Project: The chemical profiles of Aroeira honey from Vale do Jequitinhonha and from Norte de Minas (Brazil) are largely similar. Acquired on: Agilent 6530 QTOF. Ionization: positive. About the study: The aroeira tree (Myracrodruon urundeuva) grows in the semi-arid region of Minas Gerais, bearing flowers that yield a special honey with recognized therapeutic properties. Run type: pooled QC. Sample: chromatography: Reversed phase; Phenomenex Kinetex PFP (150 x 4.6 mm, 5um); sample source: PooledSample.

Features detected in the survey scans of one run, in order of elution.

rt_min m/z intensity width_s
2.33 122.059 1.5e3 6
2.33 128.951 1.4e3 7
2.33 125.926 1.3e3 2
2.33 102.943 1.2e3 4
2.33 393.294 1.1e3 5
2.33 279.159 1.1e3 7
2.34 146.081 2.6e3 7
2.34 118.086 2.5e3 6
2.34 141.002 1.8e3 4
2.34 391.283 1.5e3 7
2.34 104.008 1.5e3 7
2.34 315.155 1.3e3 3
2.34 114.065 1.3e3 4
2.34 160.110 1.2e3 6
2.35 413.266 3.3e3 7
2.35 125.034 2.3e3 6
2.35 386.165 1.9e3 6
2.35 404.095 1.7e3 6
2.35 254.116 1.3e3 6
2.36 152.071 2.6e3 7
2.36 254.996 1.2e3 4
2.37 301.017 3.7e3 3
2.37 169.007 3.6e3 5
2.37 225.036 2.6e3 2
2.37 280.997 2.5e3 4
2.37 405.099 2.0e3 3
2.37 390.187 1.6e3 3
2.37 303.009 1.1e3 3
2.37 356.156 1.1e3 4
2.37 213.087 1.1e3 4
2.37 279.040 4.0e3 2
2.37 150.112 3.6e3 3
2.37 351.212 2.2e3 4
2.37 368.154 2.1e3 6
2.37 132.102 2.0e3 3
2.37 231.099 1.9e3 5
2.37 130.992 1.9e3 2
2.37 124.086 1.5e3 5
2.37 360.177 1.5e3 5
2.38 428.175 4.8e3 4
2.38 244.119 4.6e3 3
2.38 451.032 4.3e3 3
2.38 381.143 4.2e3 8
2.38 338.145 4.1e3 8
2.38 348.128 2.9e3 7
2.38 274.091 2.8e3 4
2.38 437.055 2.7e3 3
2.38 218.103 2.5e3 7
2.38 488.197 2.5e3 4
2.38 458.182 2.4e3 5
2.38 212.925 2.4e3 2
2.38 229.119 2.4e3 3
2.38 202.071 2.4e3 5
2.38 320.134 2.3e3 5
2.38 398.164 2.3e3 3
2.38 189.015 2.3e3 3
2.38 314.134 2.1e3 3
2.38 470.188 2.1e3 5
2.38 340.113 1.9e3 6
2.38 412.180 1.6e3 5
2.38 230.104 1.5e3 4
2.38 207.027 1.3e3 4
2.38 283.112 1.3e3 7
2.38 453.027 1.3e3 5
2.38 418.132 1.2e3 3
2.39 200.546 4.5e3 5
2.39 234.991 4.4e3 4
2.39 428.178 4.4e3 4
2.39 156.076 4.4e3 9
2.39 290.124 4.3e3 7
2.39 229.029 3.8e3 3
2.39 363.176 3.7e3 4
2.39 332.968 3.5e3 5
2.39 190.103 3.2e3 4
2.39 174.076 3.1e3 4
2.39 387.041 2.6e3 3
2.39 508.164 2.6e3 3
2.39 205.030 2.5e3 3
2.39 126.948 2.5e3 3
2.39 176.969 2.5e3 3
2.39 124.991 2.5e3 5
2.39 202.107 2.4e3 3
2.39 458.186 2.3e3 4
2.39 140.023 2.3e3 4
2.39 471.184 2.2e3 2
2.39 252.142 1.9e3 4
2.39 316.100 1.7e3 4
2.39 236.990 1.6e3 3
2.39 126.969 1.5e3 9
2.39 199.034 1.5e3 5
2.39 388.121 1.5e3 7
2.39 513.031 1.4e3 5
2.39 410.165 1.2e3 7
2.39 382.151 1.2e3 6
2.39 433.017 1.1e3 3
2.40 186.969 4.8e3 3
2.40 219.047 4.8e3 3
2.40 250.128 4.6e3 7
2.40 102.055 4.3e3 4
2.40 220.115 4.1e3 5
